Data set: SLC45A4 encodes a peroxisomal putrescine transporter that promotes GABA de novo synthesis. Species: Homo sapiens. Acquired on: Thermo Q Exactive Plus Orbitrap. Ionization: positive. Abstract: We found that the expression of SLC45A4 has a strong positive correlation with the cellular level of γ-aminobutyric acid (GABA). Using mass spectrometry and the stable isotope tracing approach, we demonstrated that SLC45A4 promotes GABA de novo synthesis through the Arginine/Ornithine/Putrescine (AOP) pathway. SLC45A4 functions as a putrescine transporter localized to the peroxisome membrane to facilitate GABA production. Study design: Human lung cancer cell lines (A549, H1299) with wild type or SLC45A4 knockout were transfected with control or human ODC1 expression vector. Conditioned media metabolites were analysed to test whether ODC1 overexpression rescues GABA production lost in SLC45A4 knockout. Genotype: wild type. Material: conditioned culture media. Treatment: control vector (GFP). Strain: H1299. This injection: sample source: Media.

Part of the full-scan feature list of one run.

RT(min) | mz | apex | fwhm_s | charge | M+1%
13.22 | 206.103 | 4.9e4 | 15 | - | -
13.23 | 84.045 | 5.2e4 | 54 | - | -
13.23 | 158.056 | 5.0e4 | 30 | - | -
13.25 | 148.061 | 5.6e4 | 22 | - | -
13.25 | 257.933 | 1.1e5 | 16 | - | -
13.29 | 243.065 | 5.0e4 | 80 | - | -
13.29 | 278.212 | 5.0e4 | 81 | - | -
13.30 | 175.108 | 5.4e4 | 95 | - | -
13.34 | 247.227 | 5.8e4 | 376 | - | -
13.35 | 371.252 | 5.5e4 | 4 | - | -
13.36 | 392.265 | 7.0e4 | 84 | - | -
13.36 | 142.087 | 4.7e4 | 38 | - | -
13.38 | 167.107 | 5.2e4 | 69 | - | -
13.38 | 230.248 | 6.4e4 | 459 | - | -
13.38 | 120.066 | 6.3e4 | 79 | - | -
13.38 | 250.058 | 4.9e4 | 52 | - | -
13.39 | 151.087 | 4.8e4 | 72 | - | -
13.39 | 142.939 | 1.0e5 | 28 | - | -
13.42 | 154.123 | 5.1e4 | 75 | - | -
13.48 | 228.124 | 5.3e4 | 74 | - | -
13.52 | 183.975 | 5.5e4 | 45 | - | -
13.52 | 309.218 | 4.8e4 | 32 | - | -
13.54 | 194.147 | 6.2e4 | 539 | - | -
13.57 | 302.269 | 4.8e4 | 31 | - | -
13.58 | 222.149 | 5.0e4 | 138 | - | -
13.60 | 112.076 | 4.8e4 | 37 | - | -
13.60 | 184.118 | 4.9e4 | 60 | - | -
13.60 | 197.128 | 4.8e4 | 46 | - | -
13.64 | 199.999 | 5.0e4 | 31 | - | -
13.65 | 227.176 | 5.3e4 | 73 | - | -
13.65 | 262.907 | 6.8e4 | 123 | - | -
13.66 | 240.132 | 6.3e4 | 150 | - | -
13.67 | 160.062 | 6.2e4 | 158 | - | -
13.68 | 244.264 | 5.7e4 | 162 | - | -
13.69 | 262.165 | 5.1e4 | 49 | - | -
13.69 | 296.101 | 4.9e4 | 44 | - | -
13.69 | 198.186 | 4.8e4 | 139 | - | -
13.70 | 181.134 | 4.9e4 | 140 | - | -
13.71 | 174.149 | 5.5e4 | 172 | - | -
13.71 | 650.396 | 4.7e4 | 7 | - | -
13.73 | 101.060 | 5.2e4 | 155 | - | -
13.73 | 241.050 | 4.8e4 | 5 | - | -
13.83 | 157.050 | 4.9e4 | 60 | - | -
13.83 | 256.264 | 4.8e4 | 81 | - | -
13.86 | 143.082 | 4.8e4 | 95 | - | -
13.88 | 284.186 | 5.7e4 | 154 | - | -
13.90 | 183.077 | 4.8e4 | 69 | - | -
14.03 | 150.076 | 5.1e4 | 53 | - | -
14.06 | 207.159 | 5.2e4 | 161 | - | -
14.15 | 371.252 | 4.8e4 | 25 | - | -
14.19 | 200.968 | 7.5e4 | 146 | - | -
14.19 | 194.998 | 7.2e4 | 150 | - | -
14.27 | 186.953 | 6.5e4 | 167 | - | -
14.33 | 232.023 | 5.9e4 | 154 | - | -
14.36 | 230.917 | 4.8e4 | 44 | - | -
14.47 | 213.160 | 5.3e4 | 138 | - | -
14.56 | 197.968 | 5.3e4 | 74 | - | -
14.59 | 241.148 | 4.8e4 | 61 | - | -
14.62 | 429.276 | 5.2e4 | 2 | - | -
14.62 | 503.330 | 5.2e4 | 22 | - | -
14.64 | 366.140 | 5.1e4 | 59 | - | -
14.67 | 278.212 | 4.8e4 | 71 | - | -
14.94 | 399.178 | 5.2e4 | 32 | - | -
14.96 | 215.125 | 5.1e4 | 80 | - | -
15.00 | 401.208 | 1.2e5 | 110 | - | -
15.09 | 230.917 | 4.9e4 | 46 | - | -
15.12 | 107.967 | 6.1e4 | 143 | - | -
15.19 | 184.889 | 7.2e4 | 113 | - | -
15.21 | 216.980 | 4.9e4 | 26 | - | -
15.22 | 371.252 | 4.8e4 | 9 | - | -
15.23 | 302.197 | 5.0e4 | 173 | - | -
15.29 | 335.182 | 5.9e4 | 105 | - | -
15.37 | 197.090 | 7.0e4 | 136 | - | -
15.37 | 87.067 | 4.7e4 | 26 | - | -
15.38 | 155.076 | 4.8e4 | 44 | - | -
15.42 | 503.330 | 5.1e4 | 16 | - | -
15.45 | 407.263 | 5.3e4 | 8 | - | -
15.46 | 144.928 | 8.3e4 | 95 | - | -
15.49 | 419.276 | 3.5e5 | 105 | - | -
15.49 | 253.045 | 5.2e4 | 122 | - | -
15.49 | 459.806 | 4.9e4 | 6 | - | -
15.49 | 239.978 | 4.9e4 | 7 | - | -
15.51 | 584.357 | 5.0e4 | 4 | - | -
15.54 | 128.954 | 3.7e5 | 130 | - | -
15.54 | 116.090 | 8.5e4 | 116 | - | -
15.54 | 186.996 | 7.4e4 | 37 | - | -
15.54 | 351.178 | 5.7e4 | 27 | - | -
15.55 | 358.208 | 1.8e5 | 36 | - | -
15.55 | 446.260 | 6.3e4 | 33 | - | -
15.55 | 199.999 | 5.6e4 | 37 | - | -
15.55 | 104.993 | 1.5e5 | 245 | - | -
15.55 | 451.289 | 6.9e4 | 49 | - | -
15.55 | 177.039 | 4.8e4 | 42 | - | -
15.56 | 368.255 | 6.8e4 | 24 | - | -
15.56 | 284.134 | 5.2e4 | 15 | - | -
15.57 | 280.955 | 6.9e4 | 34 | - | -
15.58 | 176.997 | 6.8e4 | 21 | - | -
15.59 | 262.982 | 7.1e4 | 22 | - | -
15.59 | 416.250 | 1.3e5 | 145 | - | -
15.59 | 166.052 | 9.9e4 | 24 | - | -
